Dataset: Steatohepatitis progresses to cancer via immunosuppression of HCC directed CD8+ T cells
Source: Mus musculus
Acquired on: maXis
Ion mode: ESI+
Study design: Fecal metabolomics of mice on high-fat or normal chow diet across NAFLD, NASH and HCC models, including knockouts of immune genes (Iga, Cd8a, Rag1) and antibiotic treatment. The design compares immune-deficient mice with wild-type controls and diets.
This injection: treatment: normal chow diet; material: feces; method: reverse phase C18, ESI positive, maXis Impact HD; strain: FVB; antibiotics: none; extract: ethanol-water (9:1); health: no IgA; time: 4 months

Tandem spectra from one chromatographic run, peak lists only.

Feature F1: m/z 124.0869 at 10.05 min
strong (>30%): 124.0872 124.0390
medium (5-30%): 123.0567
weak (<5%): 122.9003 123.1120 123.0896 123.9602

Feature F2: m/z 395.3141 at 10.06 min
strong (>30%): 395.3127
medium (5-30%): 393.3493
weak (<5%): 203.1779 149.0797 355.2153 141.1467 342.6849 357.2733 178.1697 166.0652

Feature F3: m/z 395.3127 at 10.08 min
strong (>30%): 395.3111
medium (5-30%): 393.3483 393.2969 382.2739
weak (<5%): 150.1392 393.2442 86.0963 309.2992 242.0259 262.1608

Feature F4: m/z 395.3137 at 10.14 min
strong (>30%): 395.3105
medium (5-30%): 393.2977 393.3397 351.1798 393.2427 393.2047 217.0145 343.7533 364.2806 93.0717

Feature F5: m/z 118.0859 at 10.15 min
strong (>30%): 118.0850
medium (5-30%): 116.9721
weak (<5%): 117.9574

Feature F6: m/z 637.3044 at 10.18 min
strong (>30%): 637.3036 581.2411
medium (5-30%): 634.4725 337.0214 582.2429 393.0862 525.1781 633.4630 147.1161
weak (<5%): 635.4863

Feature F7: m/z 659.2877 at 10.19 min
strong (>30%): 659.2862
weak (<5%): 657.4628 343.2525 657.4230 274.2538 363.2216 485.3812 655.4474 357.2578 656.4339

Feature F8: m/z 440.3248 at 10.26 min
strong (>30%): 440.3199 165.0924
medium (5-30%): 424.3649 118.0823 137.0587 183.0438 203.1772 231.1371 438.3457 116.0733

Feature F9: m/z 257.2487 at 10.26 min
strong (>30%): 257.2480
medium (5-30%): 103.0693 218.1557 205.1686 237.2280 162.1011 97.0662 220.1292 125.0974 98.1063

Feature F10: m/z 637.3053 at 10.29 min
strong (>30%): 635.4852 637.3048
medium (5-30%): 581.2426 337.0239 337.2354 393.0870 582.2449 525.1801
weak (<5%): 147.1175

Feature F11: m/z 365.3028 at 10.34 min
strong (>30%): 365.3049 363.2916
medium (5-30%): 203.0224 83.0845 185.0088 130.9826 324.3022 156.9917 212.0681 239.0381

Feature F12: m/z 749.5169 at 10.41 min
strong (>30%): 749.5160
medium (5-30%): 365.2673 407.2434 366.2774 747.4902 369.2844 408.2388
weak (<5%): 745.5066 213.0319 166.1248

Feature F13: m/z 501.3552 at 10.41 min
strong (>30%): 501.3488 483.3402 499.3488
medium (5-30%): 458.3691 140.0687 481.3346 284.0727 175.0689 499.2650 275.2099

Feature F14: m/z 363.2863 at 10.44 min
strong (>30%): 363.2863
medium (5-30%): 149.0194 361.2244
weak (<5%): 361.3032 282.9016 112.0661 329.1866 361.2739 131.0804 217.1475

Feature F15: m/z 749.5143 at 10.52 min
strong (>30%): 749.5139
medium (5-30%): 435.2724 365.2717 284.1592 391.2816
weak (<5%): 184.0745 349.2743 496.3285 407.2354 337.2246

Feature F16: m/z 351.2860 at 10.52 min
strong (>30%): 349.2733 351.2845
medium (5-30%): 109.1010 149.0210 179.1444 294.2210
weak (<5%): 137.1334 181.0916 310.3416

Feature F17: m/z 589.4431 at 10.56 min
strong (>30%): 589.4412
medium (5-30%): 533.2528 319.2209 587.4307 571.4014 505.2045 586.3316 586.3715 281.1370 572.5020

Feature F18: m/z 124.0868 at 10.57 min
strong (>30%): 124.0876 124.0390 123.0926
medium (5-30%): 124.1171

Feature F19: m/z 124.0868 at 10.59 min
strong (>30%): 124.0878
medium (5-30%): 115.9616

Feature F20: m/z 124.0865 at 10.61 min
strong (>30%): 124.0858
weak (<5%): 106.0727

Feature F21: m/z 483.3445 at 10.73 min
strong (>30%): 483.3438 481.3652
medium (5-30%): 480.3622 161.1341
weak (<5%): 463.3685 481.3195 481.2419 86.1019 469.3242 228.0829

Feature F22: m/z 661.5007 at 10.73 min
strong (>30%): 661.4974 337.2356
medium (5-30%): 659.4642 381.2601 658.4747 338.2354 348.2658 339.2860
weak (<5%): 337.2000 659.3890

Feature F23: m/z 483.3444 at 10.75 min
strong (>30%): 483.3438 481.3641
medium (5-30%): 481.2494 480.3730
weak (<5%): 481.2998 189.1712 136.0927 358.7080 421.3063 230.1541

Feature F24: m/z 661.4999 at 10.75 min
strong (>30%): 661.4998 337.2352
medium (5-30%): 347.2552 659.4795 338.2378
weak (<5%): 627.5126 495.2692 658.4822 316.2223 258.1291

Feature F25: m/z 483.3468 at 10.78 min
strong (>30%): 483.3442 481.3685
medium (5-30%): 481.2504 481.3228 409.3321
weak (<5%): 434.9347 275.0855 398.2634 156.0990 369.3365

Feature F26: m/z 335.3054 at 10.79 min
strong (>30%): 317.2790 121.0630 333.2039 211.1737 149.1353 151.0959 184.1721 262.8435 279.2247 320.2787

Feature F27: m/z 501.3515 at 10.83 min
strong (>30%): 501.3502 483.3532
medium (5-30%): 177.0523 499.3691 498.4127 484.3208 485.3560 474.3376 194.1114 109.0993

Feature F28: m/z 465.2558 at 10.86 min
strong (>30%): 465.2617
medium (5-30%): 431.2651 215.1255 416.2536 432.2745 401.2220 445.3646 347.1768 463.3336 375.2043

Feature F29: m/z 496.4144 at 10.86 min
strong (>30%): 496.4149
medium (5-30%): 494.3618 493.3899 479.3932 494.3165
weak (<5%): 285.2687 494.5644 149.9778 159.1110 480.3837

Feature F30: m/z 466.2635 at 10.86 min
strong (>30%): 466.2590 431.2658 263.1238 401.2261 417.2493
medium (5-30%): 248.1134 432.2714 202.1234 201.1054 409.1954

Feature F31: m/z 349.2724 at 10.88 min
strong (>30%): 349.2741
medium (5-30%): 236.9886 347.2548 240.9862 243.2120 303.1431 156.1408 150.0448 79.0522 172.0829

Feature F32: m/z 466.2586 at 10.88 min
strong (>30%): 466.2639 431.2731 417.2493 263.1215 416.2429
medium (5-30%): 229.1317 401.2213 248.1081 418.2613 432.2711

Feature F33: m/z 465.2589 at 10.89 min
strong (>30%): 465.2539
medium (5-30%): 431.2709 463.3827 202.1175 215.1181 373.1912 263.1233 414.3072 360.1838 375.2028

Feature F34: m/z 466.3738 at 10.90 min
strong (>30%): 466.3691 417.2515 431.2638 229.1331 401.2216 432.2717 416.2479 375.2017 463.3625
medium (5-30%): 184.0782

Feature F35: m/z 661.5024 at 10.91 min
strong (>30%): 661.5011
medium (5-30%): 337.2340 659.4814 347.2563 338.2372
weak (<5%): 175.1305 658.4310 658.5121 249.1774 619.3929

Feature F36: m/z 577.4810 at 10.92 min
strong (>30%): 577.4794
medium (5-30%): 131.0697 574.4338 575.3917 95.0860 145.0966 110.1044 133.1021 184.0747 575.3239

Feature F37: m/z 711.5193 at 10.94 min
strong (>30%): 711.5118
medium (5-30%): 709.4271 709.5565 709.5058 118.0856 709.1597 219.2160 306.2815 708.5255 585.4151

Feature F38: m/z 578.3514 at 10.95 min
strong (>30%): 578.3537
medium (5-30%): 575.3754 576.3729 109.0981 575.3373 532.2014 575.4223 557.4675 575.4959 576.4457

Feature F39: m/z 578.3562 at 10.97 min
strong (>30%): 576.3659 575.5018 576.4971 575.3239 414.8838 562.4052 243.2093 575.4311 267.0774 118.0947

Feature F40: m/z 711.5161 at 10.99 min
strong (>30%): 711.5123
medium (5-30%): 708.5026 709.5162 487.3875 709.4820 201.1427 692.5077 460.1731 668.8647 694.2774

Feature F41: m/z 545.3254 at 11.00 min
strong (>30%): 545.3217
medium (5-30%): 543.3815 165.0936 116.0693
weak (<5%): 417.3783 542.4223 501.3732 542.9334 295.2387 137.0655

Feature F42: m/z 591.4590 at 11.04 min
strong (>30%): 591.4599 589.3480
medium (5-30%): 588.4052 573.4160 259.0936 184.0677 468.2320 552.5675 397.3492 135.1204

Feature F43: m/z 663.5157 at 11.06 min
strong (>30%): 661.5004 663.5167
medium (5-30%): 337.2348 660.4678
weak (<5%): 661.4113 495.2836 597.4350 495.2601

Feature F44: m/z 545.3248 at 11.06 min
strong (>30%): 545.3207
medium (5-30%): 543.4172 137.0586 165.0905 542.3884 191.0181 398.0689 218.9847 97.9221 542.4352

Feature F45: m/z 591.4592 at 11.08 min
strong (>30%): 591.4579
medium (5-30%): 589.3421 589.4107 588.4266 302.1612 300.1254 294.1112 551.7301 167.1090 184.0720

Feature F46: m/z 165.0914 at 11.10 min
strong (>30%): 165.0926
medium (5-30%): 137.0954 120.0783 124.0939 156.9982 84.9585 149.0814
weak (<5%): 83.0594 114.8992

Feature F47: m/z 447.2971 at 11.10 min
strong (>30%): 447.2931 165.0918 427.3575 428.3616
medium (5-30%): 230.1544 216.1401 429.3644 155.0146 445.2692 432.2780

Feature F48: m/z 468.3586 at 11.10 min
strong (>30%): 468.3555
medium (5-30%): 466.3606 186.0674 465.3279 466.3254 465.3694 466.4352 466.5291 457.7585 203.0300

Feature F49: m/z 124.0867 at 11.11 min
strong (>30%): 124.0862
weak (<5%): 121.2081

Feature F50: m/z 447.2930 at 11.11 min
strong (>30%): 447.2898
medium (5-30%): 428.3642 165.0887 427.3629 205.1208 230.1503 429.3706 445.2544 188.0999 389.2263

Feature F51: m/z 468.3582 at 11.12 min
strong (>30%): 468.3558
medium (5-30%): 465.3684 466.3590 465.4286 355.2202 160.9929 286.2516 127.0773 466.2648 109.1041

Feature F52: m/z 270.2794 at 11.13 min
strong (>30%): 249.9745 134.0203 200.1141 187.0939 83.0848 226.1370 255.2552 111.0484 135.1185 211.1513

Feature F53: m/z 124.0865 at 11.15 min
strong (>30%): 124.0871 124.0367
medium (5-30%): 123.0901
weak (<5%): 123.1150

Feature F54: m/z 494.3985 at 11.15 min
strong (>30%): 494.3984
medium (5-30%): 300.2328 425.3067 372.2596 371.3089 280.2257 478.3811 304.2107 355.1238 491.3468

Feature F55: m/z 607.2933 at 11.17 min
strong (>30%): 607.2921
medium (5-30%): 547.2693 461.2300 447.2158 460.2114 519.2414 505.2253 433.2535 548.2745
weak (<5%): 605.3791

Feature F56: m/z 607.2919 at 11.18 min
strong (>30%): 607.2886
medium (5-30%): 547.2679 548.2648 604.3685 604.4595 605.4405 460.2267 447.2227
weak (<5%): 505.2160 459.2056

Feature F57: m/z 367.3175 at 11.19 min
strong (>30%): 367.3207
medium (5-30%): 149.1359 365.1354 182.9837 83.0487 155.1795 305.1173 365.1829 244.0966 365.3949

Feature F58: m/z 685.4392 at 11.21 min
strong (>30%): 685.4395
medium (5-30%): 682.5015 682.4284 683.4808 653.5165 187.0134 356.2645 683.4377 283.2037 664.4847

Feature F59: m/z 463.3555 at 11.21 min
strong (>30%): 463.3510
medium (5-30%): 461.3355 461.3705 359.2032 155.0942 429.0701
weak (<5%): 153.0548 460.3673 174.0140 423.7662

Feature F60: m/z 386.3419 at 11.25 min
strong (>30%): 386.3448 122.0982
medium (5-30%): 384.3188 148.0793 369.2541 105.0682 135.1195 192.1030 336.2676 215.0145

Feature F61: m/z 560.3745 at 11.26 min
strong (>30%): 560.3666 232.1359 342.2074 282.1833 370.2014 500.3442
medium (5-30%): 252.1400 233.1343 218.1127 210.0889

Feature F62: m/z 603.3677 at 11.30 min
strong (>30%): 603.3695
medium (5-30%): 600.4490 601.3428 600.4949 599.9122 601.4736 86.0976 397.3816 427.2878 535.3351

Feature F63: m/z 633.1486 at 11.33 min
strong (>30%): 633.1495
weak (<5%): 631.4697 373.0987 630.4800 223.0603 216.1410 300.0795 631.5139 225.0621 629.4473

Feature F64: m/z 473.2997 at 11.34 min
strong (>30%): 258.1842 473.2997
medium (5-30%): 259.1893 471.4107 214.1270 216.1308 215.1317 243.1646 470.4610 228.1429

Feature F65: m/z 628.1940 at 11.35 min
strong (>30%): 371.1024 355.0701 223.0621 372.1040 445.1206 225.0442 281.0531
medium (5-30%): 299.0541 297.0770 357.0687

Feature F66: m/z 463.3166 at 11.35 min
strong (>30%): 463.3176
medium (5-30%): 274.3113 217.0972 130.0872 224.0269 353.2778 174.1312 137.1340 199.0055 330.1787

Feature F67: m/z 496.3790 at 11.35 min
strong (>30%): 496.3763
medium (5-30%): 81.0719 202.1259 324.2328 494.5637 372.2566 398.2655 183.1037 326.2409 494.3959

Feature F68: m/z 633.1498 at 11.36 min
strong (>30%): 633.1506
weak (<5%): 631.4495 373.0966 630.4305 338.1716 372.1110 224.0677 631.4949 357.0660 371.0960

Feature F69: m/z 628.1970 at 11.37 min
strong (>30%): 371.1037 297.0858 299.0648
medium (5-30%): 355.0734 223.0587 445.1165 626.4569 372.1050 389.1132 356.0738

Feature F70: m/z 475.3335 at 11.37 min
strong (>30%): 258.1857
medium (5-30%): 473.2996 259.1926 228.1372 475.3310 216.1374
weak (<5%): 214.1228

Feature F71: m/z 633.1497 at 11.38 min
strong (>30%): 633.1495
medium (5-30%): 631.4672
weak (<5%): 617.4555 630.4653 357.0674 373.1038 616.4829 403.3227 216.1409 366.2016

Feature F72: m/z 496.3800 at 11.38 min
strong (>30%): 496.3783 494.5735
medium (5-30%): 188.1116 480.3443 223.1638 326.2536 300.2350 232.1237 481.7702 408.2323

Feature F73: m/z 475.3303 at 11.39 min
strong (>30%): 258.1837
medium (5-30%): 473.2984 259.1906 473.3553 242.1521 215.1291
weak (<5%): 228.1471 229.1463 83.0864 472.3694

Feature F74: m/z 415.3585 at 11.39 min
strong (>30%): 415.3564
medium (5-30%): 217.0891 413.2602 135.1133 123.1207 397.3406 76.0467 395.3676 413.2899 149.1270

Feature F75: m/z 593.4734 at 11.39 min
strong (>30%): 593.4729
medium (5-30%): 145.0825 591.4581 302.1570 321.2364 590.4509 590.3450 281.0752 337.2385
weak (<5%): 591.3831

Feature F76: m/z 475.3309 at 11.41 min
strong (>30%): 258.1844 473.3018
medium (5-30%): 259.1887 216.1387 473.2207
weak (<5%): 188.1026 473.1810 443.2726 215.1277 249.0670

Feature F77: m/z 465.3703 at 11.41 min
strong (>30%): 465.3696 463.3534
medium (5-30%): 463.3214
weak (<5%): 314.2899 350.3543 435.3758 334.1931 427.3130 462.3912 406.1808

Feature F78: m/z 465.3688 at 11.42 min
strong (>30%): 465.3702 463.3493
weak (<5%): 462.0139 435.3683 166.0471 332.3213 463.4366 174.0920 310.1982 462.3512

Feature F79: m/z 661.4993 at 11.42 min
strong (>30%): 661.5018
medium (5-30%): 659.4841
weak (<5%): 658.4565 659.4151 369.2298 593.4764 631.7224 307.1082 600.4247 319.2197

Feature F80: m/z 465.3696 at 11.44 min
strong (>30%): 465.3698
medium (5-30%): 463.3494 435.3517
weak (<5%): 112.0887 222.0827 389.2267 125.1315 423.7508 219.1249 239.0739

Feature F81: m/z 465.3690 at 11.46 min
strong (>30%): 465.3699
medium (5-30%): 463.3610 463.3175
weak (<5%): 287.1435 462.2466 265.1680 216.1322 147.0857 329.1845 297.2526

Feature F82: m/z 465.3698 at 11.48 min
strong (>30%): 465.3689
medium (5-30%): 463.3509
weak (<5%): 463.3133 428.3495 275.1233 459.7543 156.1405 218.1468 97.1000 391.1990

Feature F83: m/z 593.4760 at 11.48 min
strong (>30%): 593.4747
medium (5-30%): 590.4607 590.3426 145.0887 406.2360 308.1232 321.2454 591.4581 279.2285 549.4311

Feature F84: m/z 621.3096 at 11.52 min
strong (>30%): 621.3058
medium (5-30%): 619.4929 447.2281 561.2773 533.2554 618.4756 619.4315 618.5066 533.2910 619.4104

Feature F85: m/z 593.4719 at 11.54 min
strong (>30%): 593.4761
medium (5-30%): 591.4604 590.4529 321.2445 590.3672 155.0127 590.4928 145.0872
weak (<5%): 146.0902 350.7344

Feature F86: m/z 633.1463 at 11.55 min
strong (>30%): 633.1494 631.3834
medium (5-30%): 121.1022 631.4742 631.4306 151.0741 216.1329 617.4841 630.4717 629.4713

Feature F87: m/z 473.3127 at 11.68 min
strong (>30%): 473.3150 471.3537
medium (5-30%): 361.1962 417.2527 198.0920 256.1693 191.1414 271.1831 203.0820 362.2085

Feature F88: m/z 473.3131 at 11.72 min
strong (>30%): 473.3159
medium (5-30%): 256.1678 471.3048 471.3431 188.1102 361.1875 305.1361 417.2661 203.1192 216.1225

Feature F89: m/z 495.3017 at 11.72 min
strong (>30%): 495.2977
medium (5-30%): 417.1708 492.4519 215.0667 474.8746 492.3134 229.0149 493.2622 223.0949 326.1122

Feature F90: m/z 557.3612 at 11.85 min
strong (>30%): 557.3601
medium (5-30%): 419.2225 377.1761 420.2278 365.1685 555.4076 487.2802 335.1437 351.1738
weak (<5%): 275.2032

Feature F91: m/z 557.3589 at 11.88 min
strong (>30%): 557.3596 419.2215
medium (5-30%): 554.4331 365.1756 428.2753 420.2293 363.1585 337.1365 366.1763 351.1789

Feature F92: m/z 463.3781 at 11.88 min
strong (>30%): 463.3738 139.0754
medium (5-30%): 127.0766 461.3889 283.7112 256.0534 203.1809 461.3358 301.2919 404.0523

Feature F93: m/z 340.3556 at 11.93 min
strong (>30%): 340.3558
medium (5-30%): 338.3420 164.1527 86.0613 225.0786 205.1143
weak (<5%): 198.1365 136.1173 338.1830 271.9838

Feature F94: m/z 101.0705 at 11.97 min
strong (>30%): 101.0700
medium (5-30%): 98.0090

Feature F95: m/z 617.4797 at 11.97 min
strong (>30%): 617.4751 615.4766
medium (5-30%): 604.4522 348.2521 576.4670 335.2225 260.1197 614.3798 295.2271 491.3928

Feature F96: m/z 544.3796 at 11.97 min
strong (>30%): 216.1381 201.1168
medium (5-30%): 217.1426 202.1199 544.3797 216.1064 172.0779 188.1072 542.4844 542.3115

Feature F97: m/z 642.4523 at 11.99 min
strong (>30%): 347.2561 321.2404
medium (5-30%): 624.4392 348.2553 404.2224 625.4439 322.2421 640.4491 349.1626 472.2872

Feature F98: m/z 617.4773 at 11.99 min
strong (>30%): 617.4766 615.4705
medium (5-30%): 604.4753 319.2213 614.4323 347.2545 366.2673 393.1713 615.7119 237.1559

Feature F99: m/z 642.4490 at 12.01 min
strong (>30%): 347.2556 321.2390
medium (5-30%): 348.2633
weak (<5%): 472.2733

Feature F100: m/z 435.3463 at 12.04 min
strong (>30%): 435.3414 417.3279
medium (5-30%): 351.2538 295.1859 209.1156 281.1741 323.2228 141.0566 153.0581 291.1960

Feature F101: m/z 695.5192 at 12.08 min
strong (>30%): 695.5237
medium (5-30%): 693.5570 692.4698 693.4576 251.1962 358.3016 99.0823 329.3667 184.0730 693.1128

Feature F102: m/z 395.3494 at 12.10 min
strong (>30%): 395.3454 202.1217
medium (5-30%): 393.2208 218.1495 372.2243 247.1296 173.1318 331.1803 203.1591 260.9929

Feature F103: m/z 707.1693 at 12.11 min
strong (>30%): 707.1683
weak (<5%): 705.4979 704.5115 703.4973 357.0707 356.0715 447.1162 299.0608 239.0942 225.0522

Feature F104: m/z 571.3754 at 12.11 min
strong (>30%): 571.3779
medium (5-30%): 569.4197 433.2368 365.1734 311.1151 569.3572 405.2451 568.5779 503.3496 568.4374

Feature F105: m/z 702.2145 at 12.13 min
strong (>30%): 371.0999 299.0618 355.0711 225.0438 373.0981 223.0653 224.0652 699.5495 445.1204 356.0705

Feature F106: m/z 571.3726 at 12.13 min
strong (>30%): 571.3729
medium (5-30%): 433.2331 434.2466 216.1395 568.4357 452.2671 569.4786 310.3197 282.2803 285.0621

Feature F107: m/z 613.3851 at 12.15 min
strong (>30%): 613.3835
medium (5-30%): 611.5256 572.3793 571.3719
weak (<5%): 611.4359 611.3679 209.1627 314.0677 595.4419 354.2378

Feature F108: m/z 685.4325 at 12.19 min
strong (>30%): 685.4405
medium (5-30%): 667.4994 117.0890 683.5074 683.4654 356.2185 682.4257 547.4628 123.1163 310.2220

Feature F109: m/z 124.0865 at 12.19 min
strong (>30%): 124.0854
medium (5-30%): 123.0887 124.0412

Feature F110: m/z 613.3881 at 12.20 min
strong (>30%): 613.3849
medium (5-30%): 611.5326 571.3698 611.4272 610.4438 254.1743 315.1862 423.3589 610.3843 257.1989

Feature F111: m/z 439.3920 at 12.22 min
strong (>30%): 439.3904
medium (5-30%): 97.0999 257.2320 380.3305 124.1203 233.2246 135.1139 161.1307 191.1121 146.1056

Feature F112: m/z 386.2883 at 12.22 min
strong (>30%): 106.0662
medium (5-30%): 107.0682 386.2929 327.1903 143.0295 166.9772 184.8860 181.0128 338.3087 274.0355

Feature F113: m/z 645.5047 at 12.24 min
strong (>30%): 645.5045
medium (5-30%): 643.4923 365.2720 321.2399 509.4459 347.2534 349.2701 642.4769
weak (<5%): 183.1380 335.2217

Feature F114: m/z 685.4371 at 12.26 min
strong (>30%): 685.4409
medium (5-30%): 683.4860 175.1335 371.0911 174.0963 115.0738 291.2119 667.5090 683.8033 576.3082

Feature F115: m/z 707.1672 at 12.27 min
strong (>30%): 707.1648
medium (5-30%): 705.4678 703.5507 704.4968 704.8596
weak (<5%): 705.4233 136.1254 357.0597 703.5085 342.9124

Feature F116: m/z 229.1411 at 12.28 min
strong (>30%): 229.1414
medium (5-30%): 184.8876 189.1154 188.1083 182.8970 204.9939
weak (<5%): 138.0826

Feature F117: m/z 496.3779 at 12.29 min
strong (>30%): 216.1384 201.1136
medium (5-30%): 496.3757 494.5640 494.3652 172.0752 217.1362 173.0805
weak (<5%): 493.3076

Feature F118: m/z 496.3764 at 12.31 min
strong (>30%): 216.1369
medium (5-30%): 201.1148 496.3790 494.3593 217.1431 173.0826 188.1087
weak (<5%): 234.1518 494.5650
